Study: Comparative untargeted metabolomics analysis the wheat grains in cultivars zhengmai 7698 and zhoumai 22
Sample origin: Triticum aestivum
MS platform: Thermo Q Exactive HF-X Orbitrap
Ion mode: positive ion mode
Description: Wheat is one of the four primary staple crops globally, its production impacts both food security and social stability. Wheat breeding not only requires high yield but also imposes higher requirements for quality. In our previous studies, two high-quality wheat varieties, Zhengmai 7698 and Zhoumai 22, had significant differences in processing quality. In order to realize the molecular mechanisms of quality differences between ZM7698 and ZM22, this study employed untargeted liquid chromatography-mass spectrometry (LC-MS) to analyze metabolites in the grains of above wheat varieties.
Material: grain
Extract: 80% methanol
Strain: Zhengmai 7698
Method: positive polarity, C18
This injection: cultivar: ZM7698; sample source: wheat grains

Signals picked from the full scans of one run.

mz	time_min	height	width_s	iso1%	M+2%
154.0086	11.68	3.6e6	22	-	-
484.7161	11.68	3.6e6	10	62	-
149.0358	11.68	3.5e6	7	-	-
117.0000	11.68	3.5e6	8	-	-
429.3728	11.68	3.4e6	8	-	-
247.9473	11.69	2.6e7	17	-	-
248.9396	11.69	6.9e6	19	-	-
280.9656	11.69	4.9e6	19	-	-
221.6227	11.69	4.4e6	12	-	-
219.0543	11.69	4.2e6	22	-	-
382.9287	11.69	3.6e6	19	-	-
282.9630	11.70	1.7e7	17	-	-
163.0278	11.70	1.6e7	21	-	-
408.7462	11.70	8.8e6	10	-	-
473.6910	11.70	7.9e6	16	49	-
425.7854	11.70	4.8e6	13	-	-
780.0580	11.70	4.1e6	9	-	-
510.8527	11.70	3.5e6	16	-	-
457.8938	11.70	3.4e6	5	-	-
129.0225	11.70	3.3e6	16	-	-
232.9284	11.70	2.5e7	17	-	-
344.8756	11.70	2.0e7	15	-	-
152.0085	11.70	7.5e6	9	-	-
665.4751	11.70	6.9e6	8	36	-
218.9491	11.70	6.2e6	21	-	-
636.8179	11.70	5.9e6	15	-	-
492.8439	11.70	5.2e6	14	-	-
587.4647	11.70	4.5e6	9	-	-
594.7057	11.70	4.4e6	12	-	-
856.2072	11.70	4.3e6	6	75	-
538.8861	11.70	4.2e6	13	-	-
355.2521	11.70	4.0e6	19	-	-
203.0594	11.70	4.0e6	20	-	-
257.0100	11.70	4.0e6	20	-	-
392.9147	11.70	3.8e6	14	-	-
268.9482	11.70	3.8e6	15	-	-
658.6775	11.70	3.3e6	15	-	-
394.9124	11.71	1.5e7	16	-	-
248.9484	11.71	8.4e6	17	-	-
149.0466	11.71	7.7e6	8	-	-
117.0096	11.71	5.9e6	12	-	-
385.9072	11.71	5.6e6	7	-	-
855.2065	11.71	4.8e6	9	-	-
450.8861	11.71	3.4e6	12	-	-
250.9369	11.72	2.3e7	17	-	-
204.9700	11.72	6.6e6	16	-	-
139.0255	11.72	5.2e6	16	-	-
441.8810	11.72	5.2e6	12	-	-
498.2843	11.72	4.8e6	8	-	-
448.8342	11.72	3.4e6	18	-	-
490.2122	11.72	3.4e6	12	-	-
653.4530	11.73	1.8e7	12	42	-
333.2369	11.73	1.0e7	8	53	-
217.0750	11.73	5.0e6	17	-	-
604.7915	11.74	8.5e6	14	-	-
412.2713	11.74	5.2e6	11	49	-
369.2678	11.74	4.2e6	6	-	-
218.9108	11.74	4.1e6	16	-	-
563.6742	11.74	3.8e6	9	-	-
609.2916	11.74	3.5e6	15	-	-
431.7147	11.75	2.2e7	18	-	-
116.9909	11.75	1.9e7	8	-	-
168.0307	11.75	1.3e7	23	-	-
491.7217	11.75	1.0e7	12	35	-
149.0276	11.75	9.3e6	5	-	-
148.9950	11.75	8.9e6	5	-	-
529.7272	11.75	8.6e6	12	43	-
116.9759	11.75	7.8e6	15	-	-
116.9958	11.75	7.8e6	8	-	-
362.8860	11.75	6.7e6	17	-	-
844.5360	11.75	6.4e6	15	43	-
412.3656	11.75	5.7e6	10	-	-
149.0326	11.75	5.3e6	6	-	-
250.9751	11.75	4.7e6	17	-	-
480.7291	11.75	4.7e6	18	-	-
246.9590	11.75	3.7e6	16	-	-
464.7485	11.76	2.0e7	12	44	-
153.0435	11.76	1.7e7	21	-	-
148.9981	11.76	1.1e7	11	-	-
149.0233	11.76	8.5e6	5	-	-
148.9788	11.76	8.3e6	11	-	-
116.9938	11.76	6.5e6	5	-	-
116.9623	11.76	6.4e6	5	-	-
409.9314	11.76	4.4e6	15	-	-
149.0413	11.76	3.6e6	2	-	-
412.9208	11.76	3.4e6	16	-	-
116.9731	11.76	3.4e6	8	-	-
149.0049	11.77	2.6e7	11	-	-
873.4803	11.77	1.8e7	22	51	-
116.9811	11.77	1.7e7	19	-	-
149.0176	11.77	1.6e7	13	-	-
897.4800	11.77	8.0e6	12	46	-
527.3409	11.77	7.2e6	8	32	-
406.7479	11.77	3.7e6	11	-	-
522.8319	11.77	3.4e6	9	-	-
411.3622	11.78	2.0e7	10	-	-
432.2164	11.78	1.1e7	18	67	-
116.9924	11.78	1.1e7	6	-	-
353.2365	11.78	9.6e6	14	-	-
411.7696	11.78	8.6e6	12	-	-
